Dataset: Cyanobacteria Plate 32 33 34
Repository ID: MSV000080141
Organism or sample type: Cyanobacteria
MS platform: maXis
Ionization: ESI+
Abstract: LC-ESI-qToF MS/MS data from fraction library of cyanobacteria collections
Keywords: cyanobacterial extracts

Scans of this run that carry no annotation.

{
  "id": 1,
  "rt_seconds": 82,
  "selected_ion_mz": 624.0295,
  "peak_list": [[125.9929, 31], [248.9810, 37], [291.9441, 44], [309.9546, 28], [329.9583, 41], [331.9560, 72], [337.0997, 33], [393.9704, 68], [413.9739, 38], [415.9725, 42], [455.9857, 45], [475.9966, 45], [477.9890, 76], [540.0057, 149], [541.0038, 34], [558.0232, 43], [622.0281, 999], [624.0319, 47]]
}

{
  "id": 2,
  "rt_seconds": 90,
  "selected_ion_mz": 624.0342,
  "peak_list": [[186.9612, 35], [274.9347, 37], [289.9436, 80], [311.9470, 42], [333.9447, 39], [351.9555, 40], [353.9554, 37], [393.9682, 80], [413.9761, 32], [414.9855, 31], [415.9777, 51], [455.9826, 39], [475.9864, 97], [477.9876, 82], [478.9842, 48], [540.0078, 118], [558.0115, 43], [622.0289, 999]]
}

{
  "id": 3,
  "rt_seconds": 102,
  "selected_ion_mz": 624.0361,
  "peak_list": [[125.9900, 46], [274.9364, 45], [289.9421, 59], [290.9244, 42], [291.9350, 46], [331.9500, 65], [333.9470, 43], [351.9602, 77], [393.9724, 69], [413.9713, 115], [415.9765, 63], [455.9818, 53], [475.9836, 46], [477.9900, 56], [540.0073, 160], [541.0086, 37], [558.0109, 35], [622.0276, 999]]
}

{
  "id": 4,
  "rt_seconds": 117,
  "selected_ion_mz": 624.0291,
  "peak_list": [[245.9366, 49], [247.9340, 42], [287.9443, 33], [289.9398, 46], [291.9314, 35], [292.9208, 28], [350.9436, 43], [351.9583, 34], [353.9659, 39], [371.9590, 45], [393.9739, 43], [413.9734, 63], [455.9898, 84], [475.9900, 55], [477.9895, 77], [540.0003, 121], [558.0173, 45], [622.0297, 999]]
}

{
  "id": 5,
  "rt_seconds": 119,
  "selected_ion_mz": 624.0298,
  "peak_list": [[245.9658, 27], [247.9274, 28], [268.9230, 36], [287.9455, 37], [289.9501, 42], [331.9552, 56], [351.9667, 33], [352.9499, 42], [393.9693, 39], [413.9815, 59], [455.9900, 28], [456.9698, 27], [457.9839, 27], [475.9921, 90], [477.9879, 99], [540.0017, 140], [558.0139, 35], [622.0300, 999]]
}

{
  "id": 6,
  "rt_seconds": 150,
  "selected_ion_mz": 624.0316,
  "peak_list": [[170.9717, 32], [247.9327, 40], [289.9528, 29], [331.9549, 42], [373.9639, 31], [393.9700, 43], [413.9746, 55], [415.9770, 38], [455.9889, 53], [456.9816, 31], [457.9808, 29], [476.9936, 30], [477.9895, 45], [540.0058, 115], [541.0108, 57], [558.0132, 36], [622.0292, 999], [624.0320, 33]]
}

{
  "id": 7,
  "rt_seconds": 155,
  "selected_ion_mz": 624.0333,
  "peak_list": [[125.9945, 48], [248.9733, 39], [269.9354, 38], [289.9900, 44], [331.9589, 60], [333.9612, 35], [353.9579, 34], [393.9714, 79], [413.9811, 100], [435.9728, 38], [455.9808, 82], [475.9916, 76], [477.9934, 51], [540.0063, 140], [541.0090, 58], [558.0159, 55], [622.0298, 999], [624.0286, 71]]
}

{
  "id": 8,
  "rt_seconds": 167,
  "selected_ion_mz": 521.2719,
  "peak_list": [[239.1162, 35], [257.1261, 999], [258.1280, 279], [259.1358, 58], [271.1439, 39], [287.1364, 633], [288.1370, 169], [289.1376, 44]]
}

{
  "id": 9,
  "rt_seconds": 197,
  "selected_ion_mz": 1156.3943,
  "peak_list": [[136.0759, 218], [209.1283, 413], [242.0148, 164], [244.0186, 177], [285.1444, 999], [286.1469, 202], [372.1894, 192], [403.1062, 194], [420.2086, 186], [448.2098, 390], [478.1351, 491], [479.1407, 215], [480.1330, 375], [481.1313, 190], [1056.4319, 444], [1057.4285, 294], [1058.4287, 625], [1059.4246, 322]]
}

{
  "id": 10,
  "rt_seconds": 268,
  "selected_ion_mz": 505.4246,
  "peak_list": [[119.0841, 96], [121.1007, 54], [133.1029, 58], [191.1383, 36], [195.1381, 34], [205.1621, 59], [265.2168, 55], [487.4153, 43], [505.4240, 999]]
}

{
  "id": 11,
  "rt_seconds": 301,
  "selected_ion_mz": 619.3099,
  "peak_list": [[289.9378, 709], [337.0984, 304], [413.9713, 313], [477.9911, 553], [540.0035, 999], [558.0173, 313], [617.3349, 373]]
}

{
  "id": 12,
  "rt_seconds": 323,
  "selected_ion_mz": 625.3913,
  "peak_list": [[245.9453, 39], [290.9149, 67], [393.9684, 46], [413.9742, 51], [455.9844, 60], [540.0137, 53], [605.4199, 60], [622.0293, 276], [622.4445, 56], [623.0312, 214], [625.3943, 999]]
}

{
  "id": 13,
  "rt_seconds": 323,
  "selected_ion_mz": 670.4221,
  "peak_list": [[271.1454, 59], [331.1898, 59], [667.4719, 91], [670.4214, 999]]
}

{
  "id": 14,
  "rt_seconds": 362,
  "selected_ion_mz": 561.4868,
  "peak_list": [[119.0871, 105], [121.1016, 57], [135.1142, 42], [147.1221, 59], [153.0924, 38], [159.1184, 48], [181.1237, 62], [192.1455, 61], [193.1951, 55], [195.1374, 59], [199.1467, 54], [209.1555, 61], [307.2713, 39], [319.2600, 63], [419.3889, 46], [431.3606, 39], [543.4763, 76], [561.4861, 999]]
}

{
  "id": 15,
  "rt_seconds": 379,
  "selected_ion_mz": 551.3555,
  "peak_list": [[155.0660, 21], [157.0853, 33], [189.1343, 23], [254.0983, 27], [260.1203, 34], [271.1534, 26], [425.2043, 28], [465.2454, 39], [551.3566, 999]]
}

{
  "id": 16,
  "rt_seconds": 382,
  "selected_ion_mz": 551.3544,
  "peak_list": [[171.0650, 58], [218.0737, 40], [337.1027, 56], [520.2043, 34], [548.4150, 37], [549.2477, 69], [551.3540, 999]]
}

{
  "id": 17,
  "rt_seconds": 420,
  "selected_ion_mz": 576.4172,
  "peak_list": [[159.1177, 135], [215.1785, 115], [337.1042, 78], [395.3668, 224], [396.3690, 109], [413.3781, 212], [414.3755, 205], [576.4152, 999]]
}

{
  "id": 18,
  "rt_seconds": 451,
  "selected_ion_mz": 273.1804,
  "peak_list": [[212.2083, 75], [229.2184, 135], [230.2190, 479], [231.2245, 69], [248.2276, 91], [271.1071, 35], [273.1797, 999]]
}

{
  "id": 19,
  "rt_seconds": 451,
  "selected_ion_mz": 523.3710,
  "peak_list": [[273.1792, 999], [274.1836, 190], [523.3709, 695]]
}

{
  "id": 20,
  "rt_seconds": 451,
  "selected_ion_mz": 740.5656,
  "peak_list": [[273.1768, 63], [740.5637, 999]]
}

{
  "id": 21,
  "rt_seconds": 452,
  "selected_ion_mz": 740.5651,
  "peak_list": [[214.1768, 63], [215.1770, 18], [719.5785, 27], [740.5646, 999]]
}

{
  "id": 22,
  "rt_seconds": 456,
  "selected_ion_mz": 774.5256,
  "peak_list": [[214.1776, 55], [337.1052, 58], [593.3911, 47], [754.5461, 43], [774.5258, 999]]
}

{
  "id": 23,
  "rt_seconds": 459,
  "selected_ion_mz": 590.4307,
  "peak_list": [[395.3620, 44], [410.3640, 46], [411.3669, 61], [412.3647, 43], [590.4319, 999]]
}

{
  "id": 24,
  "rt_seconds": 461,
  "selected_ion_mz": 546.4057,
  "peak_list": [[263.1833, 46], [546.4053, 999]]
}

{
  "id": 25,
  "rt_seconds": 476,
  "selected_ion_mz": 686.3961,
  "peak_list": [[683.4748, 126], [686.3939, 999]]
}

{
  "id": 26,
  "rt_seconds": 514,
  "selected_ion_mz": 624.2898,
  "peak_list": [[413.9735, 122], [476.2202, 133], [485.2383, 140], [486.1996, 162], [486.2322, 123], [515.2431, 127], [521.2604, 178], [531.2376, 480], [532.2440, 159], [540.0052, 192], [549.2481, 488], [550.2547, 241], [559.2347, 223], [560.2346, 172], [591.2606, 248], [592.2635, 206], [622.0276, 999], [624.2896, 822]]
}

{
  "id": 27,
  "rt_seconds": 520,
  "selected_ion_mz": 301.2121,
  "peak_list": [[95.0875, 21], [111.1192, 29], [136.1208, 22], [150.1313, 20], [202.1867, 26], [239.2341, 25], [240.1035, 21], [240.2409, 61], [241.2414, 27], [257.2465, 142], [258.2507, 468], [259.2549, 65], [275.2601, 41], [276.2605, 113], [277.2640, 33], [301.2122, 999]]
}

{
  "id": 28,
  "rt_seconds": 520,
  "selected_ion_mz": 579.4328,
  "peak_list": [[301.2098, 999], [302.2150, 96], [303.2233, 50], [577.4205, 62], [579.4329, 590]]
}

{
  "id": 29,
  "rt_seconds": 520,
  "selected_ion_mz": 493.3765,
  "peak_list": [[271.3158, 56], [493.3752, 999]]
}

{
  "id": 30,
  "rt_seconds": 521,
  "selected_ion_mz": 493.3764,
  "peak_list": [[493.2733, 26], [493.3281, 35], [493.3758, 999]]
}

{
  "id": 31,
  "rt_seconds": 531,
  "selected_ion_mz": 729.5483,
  "peak_list": [[143.1429, 9], [254.2227, 18], [484.3827, 12], [516.4171, 11], [729.5493, 999]]
}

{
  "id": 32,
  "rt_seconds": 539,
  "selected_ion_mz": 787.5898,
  "peak_list": [[145.0991, 38], [787.5896, 999]]
}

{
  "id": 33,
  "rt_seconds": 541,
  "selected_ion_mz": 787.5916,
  "peak_list": [[111.1174, 6], [137.0945, 7], [143.1420, 8], [144.1465, 7], [574.4490, 6], [787.5916, 999]]
}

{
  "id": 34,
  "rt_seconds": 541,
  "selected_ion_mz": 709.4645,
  "peak_list": [[133.0992, 41], [709.4646, 999]]
}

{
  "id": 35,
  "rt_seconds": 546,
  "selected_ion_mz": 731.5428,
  "peak_list": [[156.1391, 78], [200.1643, 999], [201.1668, 107], [233.1876, 74], [277.2155, 49], [714.5110, 262], [715.5082, 101], [729.4396, 57], [729.5466, 439], [731.5378, 170]]
}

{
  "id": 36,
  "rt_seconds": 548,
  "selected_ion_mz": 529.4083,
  "peak_list": [[529.1901, 25], [529.4075, 999]]
}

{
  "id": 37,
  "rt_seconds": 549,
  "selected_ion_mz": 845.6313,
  "peak_list": [[844.5761, 34], [845.6311, 999]]
}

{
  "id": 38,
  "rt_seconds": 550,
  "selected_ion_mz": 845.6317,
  "peak_list": [[137.0918, 17], [845.6328, 999]]
}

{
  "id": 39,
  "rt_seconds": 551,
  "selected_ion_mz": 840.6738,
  "peak_list": [[123.0786, 383], [137.0971, 636], [143.1428, 999], [163.1128, 397], [169.1264, 367], [173.1516, 437], [195.1353, 780], [207.1428, 478], [253.2177, 468], [279.1967, 373], [279.2286, 538], [332.2705, 387], [363.2885, 357], [535.4053, 420], [567.4435, 572], [599.4666, 521], [631.5007, 548], [791.6166, 521]]
}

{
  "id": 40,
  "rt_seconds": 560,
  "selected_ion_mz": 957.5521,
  "peak_list": [[151.0946, 40], [175.1449, 59], [309.2397, 253], [310.2479, 61], [611.4813, 42], [612.4729, 72], [655.3293, 148], [656.3354, 67], [705.3435, 59], [706.3532, 86], [795.4980, 102], [957.5526, 999]]
}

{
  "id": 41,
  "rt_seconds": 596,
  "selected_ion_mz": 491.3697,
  "peak_list": [[310.8393, 164], [489.3638, 108], [491.3689, 999]]
}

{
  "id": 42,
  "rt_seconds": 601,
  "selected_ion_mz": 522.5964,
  "peak_list": [[270.3178, 50], [522.5974, 999]]
}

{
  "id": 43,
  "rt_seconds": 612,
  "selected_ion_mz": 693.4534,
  "peak_list": [[192.1797, 59], [323.2135, 46], [467.2578, 48], [691.5184, 39], [693.4544, 999]]
}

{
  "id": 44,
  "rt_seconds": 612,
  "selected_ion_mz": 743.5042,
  "peak_list": [[321.1656, 61], [563.4711, 125], [564.4722, 47], [565.4794, 67], [605.3574, 87], [743.5053, 999]]
}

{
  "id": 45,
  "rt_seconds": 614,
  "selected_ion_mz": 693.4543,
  "peak_list": [[439.3096, 29], [676.5999, 40], [693.4546, 999]]
}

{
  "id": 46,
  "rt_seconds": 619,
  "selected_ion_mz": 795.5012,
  "peak_list": [[243.0828, 48], [309.2431, 187], [310.2498, 46], [359.2633, 69], [493.2745, 278], [494.2698, 154], [517.2725, 99], [518.2751, 62], [519.2944, 124], [520.2874, 76], [543.2889, 182], [544.2912, 100], [612.4609, 48], [795.5002, 999]]
}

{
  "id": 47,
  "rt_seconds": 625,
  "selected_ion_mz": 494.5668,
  "peak_list": [[471.7885, 55], [494.5657, 999]]
}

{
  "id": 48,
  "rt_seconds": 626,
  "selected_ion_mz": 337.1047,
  "peak_list": [[172.0968, 42], [337.1044, 999]]
}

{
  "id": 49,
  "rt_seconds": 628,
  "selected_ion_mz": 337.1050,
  "peak_list": [[268.1154, 45], [337.1048, 999]]
}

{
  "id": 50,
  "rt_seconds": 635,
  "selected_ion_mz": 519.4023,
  "peak_list": [[142.9351, 58], [519.4009, 999]]
}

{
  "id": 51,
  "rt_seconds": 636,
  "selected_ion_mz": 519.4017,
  "peak_list": [[142.9378, 57], [270.3176, 43], [291.1919, 84], [503.3230, 38], [519.4016, 999]]
}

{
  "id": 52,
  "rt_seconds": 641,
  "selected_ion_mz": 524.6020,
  "peak_list": [[142.9370, 103], [144.9412, 28], [270.3142, 36], [337.1054, 18], [522.5967, 999], [524.6038, 187]]
}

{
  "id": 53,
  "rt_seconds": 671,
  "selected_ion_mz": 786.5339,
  "peak_list": [[123.0921, 216], [124.0867, 999], [124.1201, 49], [125.0843, 260], [126.1049, 51], [495.2603, 64], [553.3323, 64], [663.4507, 151], [664.4504, 51], [665.4724, 73], [783.4331, 102], [784.5884, 119], [786.5225, 60]]
}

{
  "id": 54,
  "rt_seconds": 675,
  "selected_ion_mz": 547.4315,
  "peak_list": [[291.1849, 86], [319.2229, 100], [545.4040, 74], [547.4318, 999]]
}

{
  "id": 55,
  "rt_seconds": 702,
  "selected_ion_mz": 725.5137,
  "peak_list": [[469.2896, 38], [685.4340, 266], [686.4326, 197], [723.5002, 92], [725.5151, 999]]
}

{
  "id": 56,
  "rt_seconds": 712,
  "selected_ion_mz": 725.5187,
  "peak_list": [[685.4349, 83], [686.4341, 72], [723.5129, 64], [725.5176, 999]]
}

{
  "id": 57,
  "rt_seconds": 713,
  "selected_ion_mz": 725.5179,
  "peak_list": [[680.4495, 93], [685.4373, 156], [686.4344, 263], [723.5022, 54], [725.5168, 999]]
}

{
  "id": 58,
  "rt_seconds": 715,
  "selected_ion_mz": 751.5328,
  "peak_list": [[142.9194, 49], [749.5123, 67], [751.5339, 999]]
}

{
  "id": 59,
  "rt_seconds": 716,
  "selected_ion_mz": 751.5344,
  "peak_list": [[522.6198, 51], [749.5251, 55], [751.5326, 999]]
}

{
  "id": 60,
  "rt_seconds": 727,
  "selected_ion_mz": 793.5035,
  "peak_list": [[259.0801, 47], [285.2413, 40], [313.3034, 33], [447.3032, 32], [469.2759, 192], [497.3080, 73], [725.5151, 999], [726.5211, 336], [727.5253, 92], [728.5278, 31], [747.4908, 125]]
}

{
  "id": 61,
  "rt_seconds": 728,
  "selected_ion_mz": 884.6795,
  "peak_list": [[165.0938, 69], [233.1844, 64], [265.2499, 34], [277.2146, 57], [278.2154, 51], [309.2788, 999], [310.2804, 293], [608.2759, 46], [751.5424, 78], [884.6797, 372]]
}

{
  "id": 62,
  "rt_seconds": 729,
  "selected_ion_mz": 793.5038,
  "peak_list": [[313.2758, 52], [469.2743, 180], [497.3073, 112], [725.5161, 999], [726.5202, 444], [727.5165, 136]]
}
